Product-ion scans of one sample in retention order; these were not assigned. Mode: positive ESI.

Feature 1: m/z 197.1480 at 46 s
[
93.053	10
95.060	100
95.936	6
96.066	7
100.112	8
105.017	5
112.087	95
113.090	16
117.061	8
138.983	6
150.055	5
151.072	6
153.950	5
170.075	6
174.974	12
176.010	6
178.133	29
197.148	70
]

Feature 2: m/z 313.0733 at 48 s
[
86.096	8
105.037	15
120.055	10
130.051	7
131.115	7
149.060	100
151.039	7
162.088	9
170.035	9
170.060	11
174.034	6
185.087	10
212.110	6
218.065	6
271.280	7
272.034	6
311.015	10
311.160	9
]

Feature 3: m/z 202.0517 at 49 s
[
81.073	6
83.085	7
109.086	9
119.974	12
121.065	5
122.072	8
122.093	100
140.104	29
143.083	8
143.998	5
145.063	6
147.034	5
155.082	5
157.075	11
177.975	8
178.968	5
185.983	6
202.054	29
]

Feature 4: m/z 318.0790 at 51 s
[
149.061	14
150.065	21
152.057	10
173.048	10
188.034	25
188.061	10
209.130	10
215.019	11
236.021	18
254.039	23
272.048	100
277.057	11
290.058	47
292.981	11
295.060	48
313.076	25
314.072	11
318.081	12
]

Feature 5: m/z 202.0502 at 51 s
[
84.958	7
106.997	9
116.003	5
118.064	5
119.972	29
122.093	100
123.095	9
131.048	10
140.105	29
141.050	5
141.098	5
143.071	7
143.998	5
163.040	7
163.121	8
176.027	5
193.132	6
194.092	10
]

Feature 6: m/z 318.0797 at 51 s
[
117.952	8
135.936	9
141.169	9
149.066	18
150.062	11
170.026	21
173.126	12
188.042	11
215.042	8
254.039	11
272.047	100
290.059	28
293.026	9
295.065	63
311.041	18
313.077	28
314.087	9
318.079	11
]

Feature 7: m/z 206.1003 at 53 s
[
118.063	6
143.072	5
146.060	31
159.091	6
188.071	100
189.072	12
]

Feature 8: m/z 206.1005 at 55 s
[
118.066	15
132.080	7
143.074	6
144.080	11
146.059	42
147.063	6
159.091	7
188.071	100
189.074	16
]

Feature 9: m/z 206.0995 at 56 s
[
118.064	14
132.080	8
144.081	15
146.061	36
159.091	7
188.071	100
189.076	13
]

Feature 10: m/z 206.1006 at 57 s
[
117.059	4
118.062	20
132.082	9
142.065	6
143.074	7
144.081	7
146.060	59
159.093	16
170.060	5
188.071	100
189.075	14
]

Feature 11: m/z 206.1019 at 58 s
[
118.064	9
132.082	4
144.081	13
146.060	33
147.064	4
159.092	7
188.071	100
189.074	10
]

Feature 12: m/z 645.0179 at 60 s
[
123.055	19
144.082	18
218.097	23
303.945	21
313.072	24
355.221	19
401.012	46
430.155	24
443.966	20
458.065	20
463.415	20
477.254	24
493.030	22
506.930	20
528.458	27
542.917	19
602.017	35
645.010	100
]

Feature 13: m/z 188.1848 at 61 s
[
84.956	11
85.064	39
85.100	10
86.096	100
90.946	9
97.990	9
103.125	15
118.044	10
128.092	10
143.071	9
144.079	19
146.060	61
163.896	10
163.939	22
170.061	17
170.154	87
177.022	17
188.185	67
]

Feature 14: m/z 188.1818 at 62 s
[
84.079	7
85.065	10
86.096	100
87.101	6
97.990	8
103.122	7
123.080	5
128.951	5
146.060	45
147.059	6
153.958	10
162.009	12
170.079	6
170.154	55
171.152	10
172.167	7
180.022	6
188.181	25
]

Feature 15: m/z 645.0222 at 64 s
[
188.066	71
223.088	74
309.974	79
316.163	71
337.101	61
344.054	76
383.093	100
392.931	50
429.726	55
461.938	55
473.893	61
510.065	63
520.840	55
532.942	53
563.488	63
569.903	79
584.944	63
596.093	61
]

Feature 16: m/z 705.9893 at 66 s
[
136.182	8
243.129	8
254.938	8
255.036	8
307.059	8
345.996	8
372.461	14
399.013	10
399.413	10
576.976	9
597.375	12
601.971	9
602.024	20
633.961	8
643.619	12
644.010	100
645.010	14
645.055	11
]

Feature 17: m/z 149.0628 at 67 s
[
105.963	5
107.062	10
125.004	10
128.934	7
132.005	6
134.006	7
149.059	100
]

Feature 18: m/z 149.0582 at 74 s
[
88.993	3
102.970	6
105.031	14
106.039	4
122.021	11
124.037	4
130.053	15
130.086	3
131.999	5
149.061	100
]

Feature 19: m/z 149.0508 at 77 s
[
74.950	67
84.047	71
87.042	48
88.952	46
105.031	100
110.976	46
114.983	37
122.020	65
126.016	48
130.006	54
130.953	44
137.027	73
138.033	46
]

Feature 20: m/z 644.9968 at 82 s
[
247.960	64
266.975	47
308.943	47
310.010	45
330.195	55
354.977	68
362.425	55
401.839	45
406.971	100
417.788	53
434.967	47
464.242	64
474.740	66
529.373	62
564.986	49
572.363	62
575.151	49
598.330	51
]

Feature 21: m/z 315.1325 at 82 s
[
105.034	13
149.032	15
149.060	100
149.105	8
150.064	15
152.059	4
191.062	5
195.015	5
205.976	7
212.915	4
229.159	8
245.001	5
272.927	5
291.903	4
]

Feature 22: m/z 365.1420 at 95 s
[
120.083	67
154.943	86
176.008	64
176.028	100
205.084	69
220.965	72
222.002	64
222.120	58
246.989	64
278.980	72
290.988	64
319.971	69
320.049	89
323.004	64
335.937	75
336.011	81
337.205	89
363.214	61
]

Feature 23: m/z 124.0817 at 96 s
[
79.054	100
]

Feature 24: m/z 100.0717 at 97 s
[
83.083	100
86.972	94
]

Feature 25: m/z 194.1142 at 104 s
[
120.028	51
130.979	61
132.034	100
135.045	54
136.936	56
137.053	66
169.987	88
180.057	66
182.034	90
188.927	63
]

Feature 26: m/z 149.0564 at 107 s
[
87.045	3
93.084	5
95.049	4
105.033	18
106.034	4
114.025	3
119.015	7
122.016	6
124.035	4
127.000	3
128.006	3
130.007	4
130.097	7
130.990	3
131.051	7
132.002	5
143.995	3
149.059	100
]

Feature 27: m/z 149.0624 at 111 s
[
85.046	4
96.041	6
98.984	3
102.054	4
105.032	17
106.024	3
122.016	3
123.077	3
130.084	3
131.065	4
132.006	3
132.099	4
144.983	4
149.059	100
]

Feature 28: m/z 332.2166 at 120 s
[
84.078	12
101.069	10
105.031	10
120.054	10
130.996	10
132.101	12
149.059	100
150.062	19
173.127	10
182.080	9
201.126	18
223.101	9
240.099	10
286.060	13
290.162	10
293.870	9
297.360	11
308.135	12
]

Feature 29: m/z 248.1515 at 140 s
[
84.081	8
98.095	5
112.110	19
113.071	9
116.033	6
118.085	22
119.049	9
120.057	7
154.162	6
155.117	15
178.076	7
197.056	7
202.106	12
218.139	5
225.092	69
226.092	13
229.205	30
248.153	100
]

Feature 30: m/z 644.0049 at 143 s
[
202.077	74
217.122	76
241.033	76
351.965	76
356.089	83
387.223	69
415.171	67
425.326	71
449.075	76
477.533	69
479.169	100
481.171	62
483.564	67
492.957	88
517.571	69
542.465	62
629.230	69
640.295	69
]

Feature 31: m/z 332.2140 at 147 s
[
84.072	13
86.097	20
109.047	8
123.080	8
137.850	10
149.059	100
159.091	8
166.912	9
173.129	75
180.100	12
194.970	8
200.126	9
201.126	9
207.122	9
239.113	9
249.042	10
271.124	9
297.975	8
]

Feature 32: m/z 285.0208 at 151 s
[
92.048	10
108.044	18
130.019	11
156.012	100
157.013	10
285.021	46
]

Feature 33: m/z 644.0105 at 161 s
[
116.067	8
147.079	9
201.126	7
231.096	8
293.028	7
322.972	9
386.098	9
400.862	7
438.158	8
481.726	13
509.552	8
530.371	12
541.049	7
544.140	7
603.513	7
604.859	8
642.025	8
644.015	100
]

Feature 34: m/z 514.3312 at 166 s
[
141.106	8
166.087	11
173.060	8
187.108	100
187.145	10
188.109	11
191.037	8
197.063	9
197.129	19
215.139	9
229.156	15
249.105	11
274.969	9
310.218	18
373.196	11
396.793	9
424.815	9
450.188	8
]

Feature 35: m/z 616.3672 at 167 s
[
183.954	37
243.942	42
245.939	88
246.918	47
247.935	69
248.919	36
267.945	40
269.938	68
285.952	38
287.943	39
289.941	59
290.930	45
331.955	67
393.964	100
411.978	36
455.992	46
475.994	88
540.018	62
]

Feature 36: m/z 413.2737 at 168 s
[
95.083	9
103.119	10
104.049	8
127.116	10
159.023	9
185.120	13
229.153	100
230.159	16
295.063	11
308.102	13
311.057	11
325.074	11
363.655	10
368.430	9
372.857	12
411.125	9
411.298	11
413.272	10
]

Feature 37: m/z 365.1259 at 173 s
[
84.011	51
86.091	52
87.060	58
92.038	38
179.016	42
185.117	46
213.122	45
231.944	35
255.121	100
256.982	37
258.149	45
264.003	48
341.089	87
348.226	39
355.172	54
355.228	41
357.232	34
361.123	41
]

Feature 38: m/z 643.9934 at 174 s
[
205.013	14
208.130	8
212.017	8
325.104	8
326.110	9
329.018	10
331.224	7
336.957	7
454.053	10
481.347	10
503.931	9
508.114	10
566.221	8
577.011	10
627.165	8
641.017	16
642.361	8
644.002	100
]

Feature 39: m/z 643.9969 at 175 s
[
171.114	71
187.110	71
216.031	71
245.114	86
246.918	71
268.184	71
269.108	100
304.025	81
329.174	83
363.070	90
417.987	74
435.042	76
467.945	81
511.155	76
516.517	74
556.283	100
558.566	79
571.515	90
]

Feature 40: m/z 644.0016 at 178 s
[
134.082	11
159.092	11
185.125	9
243.128	10
244.128	14
254.102	14
300.890	9
320.986	11
399.038	10
412.495	10
415.716	10
417.080	10
431.103	10
468.054	10
522.137	10
544.296	12
581.991	10
644.005	100
]

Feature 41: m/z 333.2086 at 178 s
[
86.095	14
105.035	18
120.079	8
130.066	10
131.081	7
149.059	100
173.081	8
180.104	10
212.988	9
251.182	12
263.127	8
267.076	8
269.134	8
297.178	8
306.227	7
313.194	9
313.268	7
331.192	8
]

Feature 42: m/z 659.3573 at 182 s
[
138.133	12
157.057	15
226.152	26
228.100	17
229.155	59
313.186	13
355.169	10
373.214	20
410.092	10
416.145	10
430.198	10
511.288	14
537.310	14
573.211	13
593.802	12
610.295	10
643.985	10
659.357	100
]

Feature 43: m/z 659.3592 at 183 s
[
129.102	14
157.061	9
175.068	13
185.093	11
226.095	7
226.153	24
228.099	19
229.157	49
246.110	12
333.147	12
337.100	10
375.272	7
376.223	12
427.737	7
443.223	7
472.301	8
493.786	8
659.359	100
]

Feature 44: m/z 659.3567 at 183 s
[
120.083	12
147.075	15
159.079	17
175.075	11
219.137	8
226.156	36
229.156	45
246.109	15
315.136	11
325.226	14
333.142	28
412.262	9
483.001	9
493.789	15
572.329	8
580.742	8
593.815	12
659.357	100
]

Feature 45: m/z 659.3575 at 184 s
[
157.061	7
173.134	5
210.163	5
226.152	7
228.095	6
229.153	38
246.117	8
298.684	5
307.214	5
313.185	5
333.139	6
384.230	5
537.279	5
557.759	5
582.375	7
618.271	6
650.852	6
659.356	100
]

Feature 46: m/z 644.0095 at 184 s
[
131.086	8
171.110	8
199.108	7
200.185	7
230.066	7
236.931	7
272.807	12
308.000	7
319.108	10
387.067	9
390.967	7
466.131	8
549.629	8
552.001	8
588.622	7
590.644	7
623.067	9
644.010	100
]

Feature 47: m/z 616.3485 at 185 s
[
131.085	32
159.079	44
212.915	30
226.157	38
229.156	68
243.943	41
245.937	70
247.930	60
248.918	32
289.944	48
290.929	38
331.955	89
393.970	54
455.981	34
493.286	35
493.798	53
539.998	77
616.342	100
]

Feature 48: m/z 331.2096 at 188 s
[
128.980	3
143.120	3
146.073	3
149.059	32
158.136	3
180.098	3
193.015	3
226.183	3
229.033	3
260.057	3
271.235	3
293.096	3
304.106	4
316.126	3
329.142	3
329.190	4
329.221	4
331.211	100
]

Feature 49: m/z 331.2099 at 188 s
[
84.079	3
105.035	3
149.061	26
150.064	4
161.010	3
161.124	3
174.878	3
207.124	5
208.948	4
211.149	3
264.116	3
266.125	4
272.952	4
275.031	5
278.081	4
301.997	3
329.195	17
331.209	100
]

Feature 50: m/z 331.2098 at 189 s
[
81.068	2
97.101	2
135.115	2
146.037	2
149.061	21
150.059	2
173.084	2
184.023	2
185.069	2
207.133	2
244.134	2
267.999	2
284.890	2
303.885	2
317.156	2
321.205	2
329.195	11
331.210	100
]

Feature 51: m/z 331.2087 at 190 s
[
105.030	4
123.081	3
132.102	2
137.964	2
149.058	21
150.064	4
190.949	2
198.153	2
220.055	2
237.996	2
245.030	2
250.055	2
287.948	2
291.041	2
293.052	3
329.166	2
329.196	9
331.211	100
]

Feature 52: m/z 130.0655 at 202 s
[
83.085	11
84.959	9
93.071	6
97.994	8
98.013	11
111.082	12
112.075	5
118.026	6
130.063	100
]

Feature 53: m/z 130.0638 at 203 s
[
87.015	9
93.072	10
98.017	11
116.991	8
118.918	5
130.065	100
]

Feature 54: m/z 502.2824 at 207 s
[
120.079	17
126.021	27
239.107	11
281.225	27
303.164	12
305.218	12
323.235	19
339.136	17
376.989	11
383.928	11
430.244	13
448.255	100
449.261	19
450.251	12
459.034	13
466.259	26
484.267	43
485.272	17
]

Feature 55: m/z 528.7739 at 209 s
[
84.080	8
97.026	5
119.059	5
161.054	5
177.019	5
254.147	5
257.079	5
263.093	5
264.013	6
291.937	9
295.113	6
326.116	6
356.163	5
416.351	8
424.032	5
471.834	9
519.772	10
528.774	100
]

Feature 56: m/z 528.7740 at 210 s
[
97.026	7
125.033	5
147.114	5
165.088	5
180.062	6
299.118	6
304.179	5
380.348	5
385.839	5
411.870	5
416.348	5
417.359	8
419.095	5
457.660	5
462.740	5
520.751	5
525.550	5
528.773	100
]

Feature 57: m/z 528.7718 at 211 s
[
155.014	6
165.107	8
177.016	9
187.147	7
253.193	10
255.212	8
312.768	8
313.215	7
416.348	10
417.363	8
428.304	7
447.695	9
447.817	9
454.013	8
457.212	7
493.482	7
526.226	11
528.771	100
]

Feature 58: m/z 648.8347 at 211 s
[
137.059	13
138.061	9
147.114	7
211.149	8
223.107	7
234.748	9
253.131	8
254.082	9
265.877	8
337.106	100
355.174	11
485.018	8
527.587	8
541.067	8
550.737	8
577.697	8
598.933	7
647.301	8
]

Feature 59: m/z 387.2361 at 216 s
[
137.095	20
145.104	18
147.116	14
155.090	16
169.100	23
185.134	20
197.136	25
209.150	22
211.157	15
227.144	14
251.184	15
253.195	15
325.252	18
335.238	32
353.244	99
371.255	100
378.696	14
387.240	90
]

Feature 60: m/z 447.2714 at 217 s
[
123.083	3
124.077	5
137.057	3
166.089	3
182.128	3
242.066	2
279.919	3
316.379	3
323.215	3
335.202	2
347.190	2
348.029	3
373.272	2
384.962	3
408.699	2
428.236	2
430.267	3
447.273	100
]

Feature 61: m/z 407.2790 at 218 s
[
86.095	13
101.053	13
157.100	19
175.108	14
180.103	17
197.130	13
225.168	17
243.135	15
325.249	29
335.237	32
353.202	16
353.243	100
354.253	23
371.265	72
372.259	24
389.237	14
389.280	33
407.278	52
]

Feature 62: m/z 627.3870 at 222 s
[
203.064	10
204.975	16
229.150	11
246.925	12
272.174	29
289.153	11
300.171	13
312.183	11
321.091	15
330.070	10
399.124	20
498.422	16
556.168	12
560.013	12
588.001	11
624.025	100
625.044	20
627.385	10
]

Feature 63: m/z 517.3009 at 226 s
[
126.023	15
165.110	8
169.064	7
202.013	9
208.064	9
227.176	8
295.222	8
319.243	17
329.174	8
337.248	17
364.019	8
462.267	100
463.267	18
480.283	20
481.275	16
498.286	11
514.249	8
515.283	12
]

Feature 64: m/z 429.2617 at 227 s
[
141.002	10
165.087	7
180.185	6
181.082	7
224.992	6
235.200	10
236.053	7
250.170	6
259.099	6
269.944	6
279.227	8
309.971	6
347.156	10
376.289	11
383.192	6
407.457	7
427.206	7
429.263	100
]

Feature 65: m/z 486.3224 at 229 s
[
187.149	8
192.067	9
236.160	8
256.098	9
272.135	10
295.029	8
332.176	15
354.087	10
365.187	11
385.711	9
410.936	11
424.159	9
431.320	23
450.263	12
453.502	8
468.310	11
484.299	23
486.321	100
]

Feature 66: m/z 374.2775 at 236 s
[
133.101	4
145.101	6
147.117	5
159.116	7
213.164	10
247.171	4
337.253	5
355.263	100
356.267	28
374.277	9
]

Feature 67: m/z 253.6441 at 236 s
[
105.070	10
119.086	10
169.069	14
193.781	9
196.094	11
206.115	9
215.121	29
224.126	44
225.125	12
233.104	13
233.129	51
234.135	9
236.139	22
242.047	8
242.135	100
243.093	10
244.146	11
245.134	10
]

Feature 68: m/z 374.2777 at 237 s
[
133.101	5
145.101	6
159.117	8
213.164	8
337.254	5
355.264	100
356.267	29
374.277	9
]

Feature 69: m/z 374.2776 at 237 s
[
145.102	4
147.117	5
159.117	7
213.165	7
247.169	4
337.257	4
355.264	100
356.267	27
357.269	5
374.276	10
]

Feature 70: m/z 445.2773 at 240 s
[
131.118	9
201.061	10
207.041	10
230.084	11
230.878	12
241.035	9
266.213	9
279.142	9
291.128	13
369.197	10
372.055	9
372.262	16
383.031	9
397.132	10
427.232	10
443.232	10
443.345	18
445.283	100
]

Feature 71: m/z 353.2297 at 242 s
[
105.067	4
131.084	3
145.097	3
149.067	3
159.118	9
166.968	3
177.129	3
181.125	3
199.118	3
206.069	3
245.133	4
262.112	3
308.992	3
327.179	4
350.153	3
351.148	4
351.210	5
353.229	100
]

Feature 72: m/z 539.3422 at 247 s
[
133.101	13
148.059	20
157.097	18
161.131	16
176.110	12
197.132	12
209.130	15
227.143	31
319.241	21
320.241	16
337.257	44
338.252	27
484.305	100
485.304	24
502.317	69
503.326	13
520.322	55
521.327	16
]

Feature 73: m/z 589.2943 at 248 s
[
164.071	6
343.166	100
344.166	14
464.218	5
465.221	5
466.242	5
467.240	5
]

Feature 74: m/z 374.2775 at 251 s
[
81.070	11
107.083	11
119.082	11
137.095	9
145.102	10
147.117	19
161.132	14
173.135	12
185.132	11
199.146	11
211.149	14
245.154	19
247.173	25
337.253	26
355.264	100
356.267	47
357.271	16
374.277	46
]

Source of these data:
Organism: Homo sapiens
Acquired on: impact
Study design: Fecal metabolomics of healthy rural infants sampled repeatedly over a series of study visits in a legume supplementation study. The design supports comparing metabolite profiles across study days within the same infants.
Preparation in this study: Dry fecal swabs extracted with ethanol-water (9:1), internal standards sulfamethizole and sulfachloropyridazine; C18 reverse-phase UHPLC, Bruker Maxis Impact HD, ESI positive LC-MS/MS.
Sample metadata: clinical group: healthy; material: feces; extract: ethanol-water (9:1); time: day 24; method: C18 reverse phase, ESI positive, Maxis Impact HD
Title: Malawi Legume Study
Tags: Stool, metabolomics
Accession: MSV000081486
